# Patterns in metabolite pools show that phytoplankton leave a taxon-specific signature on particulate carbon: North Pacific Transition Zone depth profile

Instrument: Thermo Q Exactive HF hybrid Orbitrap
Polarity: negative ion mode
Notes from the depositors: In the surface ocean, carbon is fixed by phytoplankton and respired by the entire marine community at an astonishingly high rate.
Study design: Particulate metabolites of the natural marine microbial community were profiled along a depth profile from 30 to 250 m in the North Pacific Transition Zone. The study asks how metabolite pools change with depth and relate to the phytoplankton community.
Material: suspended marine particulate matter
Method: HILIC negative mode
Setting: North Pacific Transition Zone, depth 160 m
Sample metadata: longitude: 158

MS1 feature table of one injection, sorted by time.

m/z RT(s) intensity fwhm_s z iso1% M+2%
131.274 661 4.8e4 36 - - -
129.268 661 4.5e4 18 - - -
782.008 661 3.8e4 5 3 189 -
148.856 661 1.9e4 7 - - -
331.480 662 4.0e5 21 - - -
411.984 662 2.2e5 27 1 25 -
836.676 662 2.1e5 13 3 93 -
353.988 662 2.0e5 18 - - -
488.493 662 1.9e5 18 - - -
302.982 662 1.7e5 16 - - -
146.966 662 1.4e5 22 - - -
438.485 662 1.1e5 20 - - -
545.492 662 8.5e4 5 - - -
439.484 662 8.0e4 12 - - -
676.335 662 6.9e4 12 - - -
554.658 662 6.2e4 11 - - -
821.671 662 5.7e4 8 - - -
622.667 662 5.6e4 5 - - -
330.980 662 5.3e4 7 - - -
650.500 662 4.7e4 20 - - -
356.484 662 4.0e4 15 - - -
329.982 662 4.0e4 17 - - -
805.334 662 3.7e4 9 - - -
649.501 662 3.4e4 5 - - -
284.957 662 2.5e4 15 - - -
460.993 663 4.1e5 29 - - -
463.989 663 3.4e5 17 - - -
299.986 663 3.4e5 31 - - -
407.990 663 2.9e5 23 - - -
489.492 663 2.6e5 16 - - -
358.981 663 2.6e5 23 - - -
623.998 663 2.4e5 7 - - -
436.488 663 2.2e5 16 - - -
622.999 663 2.2e5 4 - - -
597.496 663 2.2e5 5 - - -
491.489 663 2.1e5 16 - - -
384.484 663 1.7e5 14 - - -
598.494 663 1.6e5 4 - - -
785.004 663 1.6e5 12 - - -
783.007 663 1.6e5 10 - - -
352.990 663 1.4e5 22 - - -
465.985 663 1.3e5 18 - - -
492.488 663 1.2e5 15 - - -
543.494 663 1.2e5 18 - - -
599.493 663 1.1e5 4 - - -
625.994 663 1.0e5 6 - - -
300.984 663 9.5e4 17 - - -
801.341 663 8.6e4 9 - - -
518.989 663 8.2e4 14 - - -
834.680 663 8.2e4 11 3 120 -
657.337 663 7.8e4 4 - - -
842.002 663 7.5e4 4 - - -
841.003 663 7.3e4 8 - - -
661.996 663 6.0e4 13 - - -
567.998 663 6.0e4 15 - - -
677.999 663 5.5e4 20 - - -
834.014 663 5.0e4 15 - - -
130.809 663 4.6e4 16 - - -
70.913 663 3.6e4 10 - - -
130.966 663 3.4e4 11 - - -
544.492 664 9.7e4 20 - - -
621.001 664 7.9e4 6 - - -
231.953 664 7.6e4 27 - - -
756.507 664 5.1e4 7 - - -
222.815 665 4.0e5 3 1 25 -
246.058 665 3.9e5 45 - - -
190.877 665 3.8e5 4 - - -
204.849 665 3.4e5 3 - - -
214.859 665 3.3e5 3 - - -
208.843 665 2.9e5 3 - - -
212.862 665 2.8e5 3 - - -
112.985 665 2.6e5 25 - - -
228.806 665 2.5e5 3 - - -
216.856 665 1.7e5 4 - - -
189.880 665 1.7e5 4 - - -
248.054 665 1.6e5 6 - - -
187.883 665 1.2e5 5 - - -
210.840 665 1.0e5 3 - - -
196.065 665 8.6e4 28 - - -
140.918 666 3.8e5 23 - - -
169.917 666 3.0e5 6 - - -
228.904 666 1.8e5 10 - - -
214.904 666 9.2e4 8 - - -
184.894 666 7.8e4 9 - - -
160.841 666 6.0e4 4 - - -
169.833 667 3.9e5 4 - - -
134.894 667 3.7e5 6 - - -
167.836 667 3.0e5 5 - - -
100.970 667 2.2e5 39 - - -
226.907 667 1.8e5 11 - - -
171.831 667 1.6e5 4 - - -
136.891 667 1.4e5 7 - - -
197.808 667 1.4e5 6 - - -
118.903 667 1.2e5 12 - - -
195.811 667 1.1e5 4 - - -
172.830 667 7.8e4 13 - - -
142.917 668 3.0e5 34 - - -
92.024 668 1.6e5 14 - - -
131.036 668 1.0e5 5 - - -
130.040 668 7.3e4 16 - - -
91.058 668 6.7e4 4 - - -
108.937 669 3.1e5 50 - - -
178.815 669 2.3e5 25 - - -
95.957 669 2.2e5 64 - - -
115.003 669 1.6e5 12 - - -
170.833 669 1.5e5 7 - - -
168.836 669 9.3e4 6 - - -
96.723 669 6.8e4 15 - - -
160.896 669 4.7e4 8 - - -
98.973 670 4.4e5 38 - - -
107.035 670 4.1e5 8 - - -
145.051 670 1.9e5 7 - - -
155.059 670 1.6e5 11 - - -
121.051 670 1.1e5 10 - - -
159.067 670 9.6e4 6 - - -
133.051 670 9.6e4 6 - - -
147.067 670 8.2e4 8 - - -
186.078 670 6.5e4 6 - - -
150.067 670 5.0e4 6 - - -
60.982 671 3.5e5 7 - - -
96.954 671 2.6e5 34 - - -
61.027 671 1.4e5 11 - - -
163.062 671 1.1e5 16 - - -
120.056 671 8.8e4 11 - - -
71.013 671 8.5e4 7 - - -
286.038 671 6.1e4 6 - - -
126.935 672 6.1e4 19 - - -
166.927 673 1.4e5 43 - - -
171.067 673 1.0e5 10 - - -
121.955 673 8.8e4 47 - - -
210.938 674 2.7e5 74 - - -
311.898 674 9.1e4 15 - - -
60.978 674 7.8e4 6 - - -
184.007 675 1.0e5 22 - - -
218.970 675 7.7e4 10 - - -
180.942 675 1.1e5 51 - - -
135.006 675 1.1e5 24 - - -
168.836 675 8.7e4 20 - - -
117.018 675 8.5e4 14 - - -
115.920 675 8.0e4 7 - - -
162.893 675 7.9e4 19 - - -
129.091 675 7.7e4 9 - - -
274.945 675 6.9e4 9 - - -
101.035 675 6.8e4 12 - - -
94.963 675 4.7e4 8 - - -
110.934 677 1.0e5 25 - - -
134.985 677 7.0e4 9 - - -
224.919 677 6.1e4 9 - - -
153.948 677 2.3e5 44 - - -
157.997 677 1.0e5 33 - - -
96.987 677 8.2e4 14 - - -
175.031 677 8.0e4 23 - - -
170.996 677 6.5e4 13 - - -
61.002 678 2.8e5 7 - - -
212.936 678 8.6e4 15 - - -
178.945 679 1.6e5 35 - - -
180.813 679 1.1e5 42 - - -
161.980 679 8.1e4 19 - - -
60.979 680 1.2e5 9 - - -
128.032 681 2.5e5 14 - - -
268.072 682 1.7e5 15 - - -
61.009 682 1.2e5 18 - - -
211.939 682 1.1e5 64 - - -
249.971 682 8.1e4 30 - - -
122.951 683 2.9e5 25 - - -
60.974 683 9.1e4 18 - - -
61.006 683 8.9e4 10 - - -
100.985 683 7.3e4 18 - - -
167.057 683 7.2e4 10 - - -
154.944 684 1.9e5 76 - - -
61.010 684 1.1e5 16 - - -
101.959 684 1.0e5 19 - - -
64.000 684 9.2e4 10 - - -
61.027 685 1.8e5 34 - - -
227.574 685 1.6e5 15 - - -
158.008 685 7.4e4 17 - - -
96.951 685 7.0e4 31 - - -
209.942 685 1.7e5 58 - - -
157.051 686 1.1e5 41 - - -
170.996 686 8.7e4 11 - - -
218.970 687 6.6e4 6 - - -
208.941 688 3.9e5 86 - - -
61.036 688 1.7e5 6 - - -
227.570 688 1.4e5 19 - - -
124.051 688 9.3e4 40 - - -
159.067 688 7.9e4 11 - - -
339.905 688 6.7e4 12 - - -
302.036 688 6.3e4 6 - - -
60.957 689 1.7e5 13 - - -
167.836 689 1.1e5 12 - - -
83.024 690 3.8e5 23 - - -
114.019 690 6.8e4 9 - - -
95.979 690 6.5e4 20 - - -
60.870 691 4.2e5 9 - - -
132.056 691 3.8e5 10 - - -
117.040 691 3.0e5 31 - - -
136.051 691 1.3e5 14 - - -
120.056 691 1.2e5 6 - - -
158.963 691 1.0e5 10 - - -
82.029 691 1.0e5 10 - - -
